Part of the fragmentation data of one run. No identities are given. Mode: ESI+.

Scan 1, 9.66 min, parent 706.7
mz,intensity
159.0,84
227.0,227
315.2,75
388.9,81
430.9,119
466.3,76
481.8,73
693.0,78
693.2,102
704.0,88
704.2,78
706.5,102
706.6,999
706.8,99

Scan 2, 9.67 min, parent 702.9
mz,intensity
113.1,227
158.8,267
159.0,464
201.0,262
227.0,999
264.3,257
430.9,399
431.9,373
498.9,328
503.3,278
533.5,222
549.4,217
561.5,232
642.4,232

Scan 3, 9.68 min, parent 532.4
mz,intensity
124.6,49
226.9,80
254.1,55
270.0,54
329.2,85
466.2,52
490.2,44
495.8,53
508.9,47
516.5,53
521.4,55
530.9,63
532.1,64
532.4,999

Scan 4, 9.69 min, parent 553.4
mz,intensity
227.0,102
243.2,100
281.0,106
301.2,104
336.9,117
347.2,104
402.7,115
419.0,106
432.7,109
543.9,222
550.6,738
551.6,337
553.4,999
553.6,117

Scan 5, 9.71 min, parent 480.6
mz,intensity
181.1,52
204.2,46
206.9,43
210.9,50
328.3,43
338.2,54
347.8,92
398.2,45
427.3,53
441.3,43
456.1,50
477.3,61
478.3,55
480.6,999

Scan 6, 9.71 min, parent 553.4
mz,intensity
214.2,67
267.3,52
298.3,67
416.5,59
417.0,52
510.3,59
550.5,56
550.6,384
551.1,60
551.3,186
551.6,496
553.3,62
553.4,999
553.6,78

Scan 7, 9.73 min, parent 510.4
mz,intensity
200.0,91
226.9,145
264.9,91
301.2,89
336.8,95
373.2,87
380.3,91
500.9,95
508.3,96
508.5,122
508.6,246
508.8,87
510.3,999
510.6,189

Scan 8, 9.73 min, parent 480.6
mz,intensity
348.5,71
356.1,70
397.1,75
480.4,92
480.6,999
480.6,87

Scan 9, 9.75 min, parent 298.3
mz,intensity
119.0,63
142.1,50
184.9,128
186.9,53
199.1,57
215.9,53
242.8,70
256.3,55
258.3,75
279.2,53
283.2,70
298.2,74
298.3,999
298.4,54

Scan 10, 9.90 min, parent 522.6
mz,intensity
133.1,50
185.9,55
215.1,40
270.3,52
320.9,37
326.9,38
383.9,43
391.0,40
404.9,41
443.8,40
488.4,46
488.8,40
518.7,41
522.6,999

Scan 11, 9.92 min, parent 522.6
mz,intensity
152.1,45
165.0,44
184.9,43
236.3,47
270.3,81
293.1,47
360.8,49
384.3,47
430.2,44
515.4,46
520.6,46
522.4,60
522.6,999
522.8,50

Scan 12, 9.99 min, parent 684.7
mz,intensity
207.1,77
264.3,137
265.3,90
282.3,182
283.3,167
286.7,77
300.3,74
301.3,89
377.2,92
648.6,119
660.5,74
666.6,244
667.6,100
684.6,999

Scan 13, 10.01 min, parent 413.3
mz,intensity
55.1,60
109.1,96
170.6,63
184.9,60
198.6,63
214.0,91
280.1,79
301.1,104
311.0,69
371.2,62
410.5,169
411.5,81
413.3,999
413.4,94

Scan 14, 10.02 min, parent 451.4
mz,intensity
159.0,54
161.1,52
165.1,51
176.0,57
179.9,84
185.9,49
287.2,52
314.2,54
413.3,203
414.3,52
420.2,52
449.3,53
449.3,56
451.4,999

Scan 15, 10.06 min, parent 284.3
mz,intensity
118.3,48
125.2,71
167.2,47
184.3,57
186.2,51
188.5,59
195.1,55
235.9,50
237.1,56
243.9,61
248.3,47
282.3,80
284.3,53
284.3,999

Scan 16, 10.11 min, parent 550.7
mz,intensity
261.2,59
284.3,63
296.2,65
300.3,70
357.1,66
415.7,61
416.9,56
418.0,56
485.4,58
519.8,66
535.6,63
542.3,56
550.5,80
550.6,999

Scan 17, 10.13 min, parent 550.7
mz,intensity
255.1,50
298.3,91
345.1,55
359.3,50
413.3,54
477.8,57
518.8,58
547.5,54
547.7,52
548.4,65
548.6,52
548.8,50
550.6,999
550.7,59

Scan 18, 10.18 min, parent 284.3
mz,intensity
89.2,73
145.1,68
160.0,55
176.7,57
214.0,52
239.1,53
241.1,63
267.3,57
282.3,40
284.2,65
284.3,999

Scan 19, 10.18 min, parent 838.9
mz,intensity
224.7,121
227.0,999
289.0,156
309.3,154
362.9,311
430.9,140
566.9,217
583.3,173
584.3,140
634.9,140
702.9,184
706.6,140
707.6,127
838.5,140

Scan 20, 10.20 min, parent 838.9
mz,intensity
147.0,205
175.1,260
226.9,999
362.9,172
430.9,412
566.9,345
583.3,312
584.2,207
634.9,245
702.9,312
706.6,177
770.9,147
838.6,147
838.8,327

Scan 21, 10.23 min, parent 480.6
mz,intensity
115.0,52
159.0,52
171.0,55
246.0,44
277.9,61
295.8,47
394.2,47
411.2,58
413.3,48
428.2,49
472.7,45
478.5,51
480.4,48
480.5,999

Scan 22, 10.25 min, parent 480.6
mz,intensity
135.1,41
159.0,58
216.9,44
222.2,48
228.3,51
345.7,46
371.1,45
412.1,47
412.8,45
445.9,56
476.7,48
477.3,47
480.5,999
480.6,54

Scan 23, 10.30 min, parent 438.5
mz,intensity
144.9,68
159.0,84
178.1,79
186.2,84
214.2,79
301.2,70
317.1,73
321.9,73
348.7,72
367.5,91
371.2,196
372.2,68
424.8,82
438.5,999

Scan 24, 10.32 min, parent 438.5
mz,intensity
225.0,97
253.9,89
286.3,68
288.9,78
301.2,83
369.1,80
371.2,175
373.2,81
436.2,76
436.5,50
438.5,999
438.8,114

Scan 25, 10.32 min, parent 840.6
mz,intensity
96.8,135
159.0,177
189.1,126
227.0,999
362.9,186
430.9,256
566.9,191
567.0,193
583.3,231
702.9,260
706.6,126
826.7,124
838.5,128
840.5,454

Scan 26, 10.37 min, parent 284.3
mz,intensity
97.1,85
105.7,71
108.0,78
124.8,63
131.0,98
135.1,76
171.9,83
212.9,78
220.9,76
266.3,107
268.3,81
269.1,92
284.1,90
284.3,999

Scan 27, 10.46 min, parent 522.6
mz,intensity
184.9,63
198.1,24
252.9,22
254.3,26
270.3,73
284.7,23
320.9,21
334.1,21
388.8,51
394.6,26
518.0,28
520.6,46
522.6,999
522.7,26

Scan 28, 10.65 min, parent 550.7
mz,intensity
191.0,30
202.9,39
221.7,35
231.2,34
244.0,30
298.4,30
324.3,31
345.9,28
508.9,30
509.3,36
537.5,31
548.6,56
550.5,29
550.6,999

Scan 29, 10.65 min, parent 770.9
mz,intensity
159.0,171
226.9,999
227.6,145
294.9,125
430.9,452
483.6,143
498.9,281
566.9,279
634.9,151
706.6,132
753.5,132
755.0,136
769.3,134
770.8,136

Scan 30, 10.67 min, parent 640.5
mz,intensity
109.1,36
227.0,69
242.9,34
330.2,35
340.3,39
371.2,46
536.3,40
540.5,42
554.9,36
638.3,34
638.5,60
640.4,999
640.6,58
640.7,44

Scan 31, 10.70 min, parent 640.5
mz,intensity
161.0,33
162.0,37
198.2,36
214.2,39
227.0,43
305.9,45
311.3,43
387.2,39
399.3,37
576.4,44
582.3,34
638.0,34
638.5,57
640.4,999

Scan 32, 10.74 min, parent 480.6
mz,intensity
108.0,59
182.9,58
206.9,48
254.9,48
381.3,60
411.1,67
415.1,88
418.0,55
441.3,63
445.3,67
449.3,56
477.4,60
478.0,56
480.5,999

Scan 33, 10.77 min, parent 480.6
mz,intensity
111.1,61
135.0,56
199.7,63
216.9,59
227.0,59
228.2,51
242.3,88
256.3,54
285.3,79
330.2,54
337.1,58
343.0,53
480.5,518
480.5,999

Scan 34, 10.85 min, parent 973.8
mz,intensity
62.5,110
226.9,863
362.9,512
430.9,287
494.6,999
495.6,236
635.0,102
702.9,213
703.9,134
710.5,108
770.9,106
821.3,102
838.8,102
970.7,123

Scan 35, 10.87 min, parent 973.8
mz,intensity
148.9,126
219.2,136
227.0,853
362.9,449
430.9,251
442.3,138
494.6,999
495.6,369
496.6,138
702.9,130
838.6,124
838.8,130
839.5,144
971.7,130

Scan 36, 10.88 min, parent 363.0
mz,intensity
105.0,68
159.0,558
162.9,68
203.3,69
227.0,999
256.0,84
275.2,71
297.9,89
361.1,74
361.2,101
362.7,77
362.7,111
363.2,72
363.2,128

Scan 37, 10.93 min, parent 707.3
mz,intensity
201.0,233
227.0,335
434.9,120
549.4,130
670.5,172
670.7,118
679.4,118
705.5,146
705.5,159
707.0,252
707.2,999
707.5,457
707.6,209
707.6,126

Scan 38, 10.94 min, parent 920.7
mz,intensity
226.9,824
407.3,328
430.9,489
438.5,999
439.5,759
442.3,372
444.9,569
498.9,416
535.3,357
557.4,379
683.4,328
805.8,350
874.3,328
919.1,335

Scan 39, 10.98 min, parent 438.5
mz,intensity
184.9,31
214.3,29
215.3,29
242.3,34
277.2,23
280.2,26
308.9,23
343.2,52
371.2,74
372.2,35
403.3,32
436.2,23
438.2,35
438.5,999

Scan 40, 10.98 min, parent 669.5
mz,intensity
226.9,132
265.1,63
275.2,85
362.9,158
430.9,67
472.3,62
498.9,80
597.4,62
627.5,92
634.9,65
637.7,70
667.4,69
669.5,999
669.6,103

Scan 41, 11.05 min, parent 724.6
mz,intensity
145.1,77
227.0,162
303.9,74
365.3,95
577.4,77
582.4,124
685.4,176
686.4,88
707.2,147
707.4,84
707.5,150
721.5,83
722.5,109
724.5,999

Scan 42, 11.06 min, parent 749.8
mz,intensity
227.0,240
494.6,197
604.9,183
709.4,450
710.4,200
732.7,122
745.6,107
746.5,951
746.8,267
747.0,999
747.5,480
747.9,267
748.0,216
749.5,138

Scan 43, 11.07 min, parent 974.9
mz,intensity
226.9,645
227.0,140
242.9,135
362.9,249
430.9,270
431.9,197
494.6,999
495.6,592
496.6,183
666.8,133
702.9,258
838.8,167
970.7,137
974.7,155

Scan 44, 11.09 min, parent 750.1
mz,intensity
227.0,350
362.9,152
430.9,142
604.9,129
709.4,493
710.4,315
711.4,221
746.5,598
746.8,223
747.0,999
747.5,334
747.7,142
747.8,186
748.0,189

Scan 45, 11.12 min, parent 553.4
mz,intensity
173.0,53
298.3,66
352.9,105
362.2,54
430.9,63
441.2,76
442.2,54
497.3,999
498.3,523
499.3,166
515.3,59
550.6,698
551.6,631
553.4,199

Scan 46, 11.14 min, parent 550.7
mz,intensity
148.5,38
176.0,39
201.2,38
282.3,38
298.3,63
413.3,45
438.5,43
464.5,43
497.3,258
498.3,91
508.3,38
547.4,56
548.8,38
550.6,999

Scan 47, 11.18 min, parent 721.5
mz,intensity
226.9,692
242.9,325
378.9,265
447.9,409
582.4,730
582.9,367
583.4,325
667.8,311
685.4,428
707.2,418
718.8,999
719.8,595
721.5,901
721.7,293

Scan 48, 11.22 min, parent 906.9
mz,intensity
63.5,160
159.0,225
227.0,999
228.0,154
294.9,138
362.9,472
430.9,259
465.2,162
494.6,126
702.9,174
770.9,225
838.8,203
839.5,241
903.6,178

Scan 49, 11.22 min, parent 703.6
mz,intensity
159.0,122
227.0,999
262.2,79
294.9,174
362.9,92
430.9,423
433.0,73
498.9,133
561.4,73
566.9,205
615.5,71
700.6,73
701.4,122
703.5,486

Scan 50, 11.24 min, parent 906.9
mz,intensity
159.0,250
227.0,999
294.9,241
362.9,474
430.9,286
498.9,250
566.9,136
634.9,263
702.9,317
770.8,273
838.9,138
840.5,164
886.6,263
903.6,161

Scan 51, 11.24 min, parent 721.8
mz,intensity
227.0,613
309.3,566
430.9,593
582.4,773
583.9,599
678.3,473
685.4,626
707.2,733
718.5,526
718.8,999
719.6,619
719.8,806
721.5,579
722.0,486

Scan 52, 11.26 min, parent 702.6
mz,intensity
159.0,101
227.0,667
262.2,109
362.9,125
430.9,363
431.9,115
498.9,154
560.4,99
566.9,136
567.9,92
669.5,93
698.5,126
699.0,96
702.5,999

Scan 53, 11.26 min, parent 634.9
mz,intensity
150.1,76
159.0,416
227.0,999
357.2,76
362.9,314
418.4,80
430.9,328
498.9,101
539.8,82
566.9,84
591.0,96
632.6,101
633.1,88
633.4,382

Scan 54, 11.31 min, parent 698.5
mz,intensity
159.0,209
227.0,584
259.1,230
294.9,134
362.9,225
430.9,465
566.9,270
651.5,153
663.4,106
669.5,179
696.2,153
696.5,190
696.7,146
698.5,999

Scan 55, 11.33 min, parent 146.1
mz,intensity
61.3,82
93.1,75
100.1,240
100.9,59
101.1,58
104.0,488
106.0,400
107.6,69
122.0,599
124.0,273
126.8,62
132.0,417
134.0,458
146.1,999

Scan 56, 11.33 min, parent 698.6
mz,intensity
159.0,93
227.0,333
299.2,94
362.9,92
430.9,153
560.4,140
560.9,115
566.9,103
696.2,255
696.5,159
696.7,107
698.5,999
698.6,102
698.6,84

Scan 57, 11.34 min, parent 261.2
mz,intensity
48.9,66
69.6,69
196.1,60
237.1,64
259.0,58
259.1,67
261.1,999

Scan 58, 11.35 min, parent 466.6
mz,intensity
159.0,61
226.3,63
242.3,55
265.0,63
362.8,57
387.0,54
405.0,77
449.4,51
463.8,60
464.5,56
466.3,52
466.4,52
466.5,999
466.8,52

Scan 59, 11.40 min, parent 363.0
mz,intensity
132.7,82
149.0,95
159.0,657
160.0,263
164.6,74
227.0,999
228.0,90
251.1,80
360.2,68
361.2,111
361.2,152
362.7,240
363.2,121
363.2,107

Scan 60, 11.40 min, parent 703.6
mz,intensity
159.0,336
227.0,579
362.9,350
430.9,469
479.3,175
498.9,239
560.8,163
566.9,112
591.4,232
669.5,87
670.0,97
699.5,190
701.4,88
703.5,999

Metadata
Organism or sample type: Cyanobacteria
Acquired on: maXis
Preparation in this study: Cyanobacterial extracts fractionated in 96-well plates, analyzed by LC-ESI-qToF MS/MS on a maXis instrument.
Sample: method: LC-ESI-qToF MS/MS, maXis
Title: Cyanobacteria
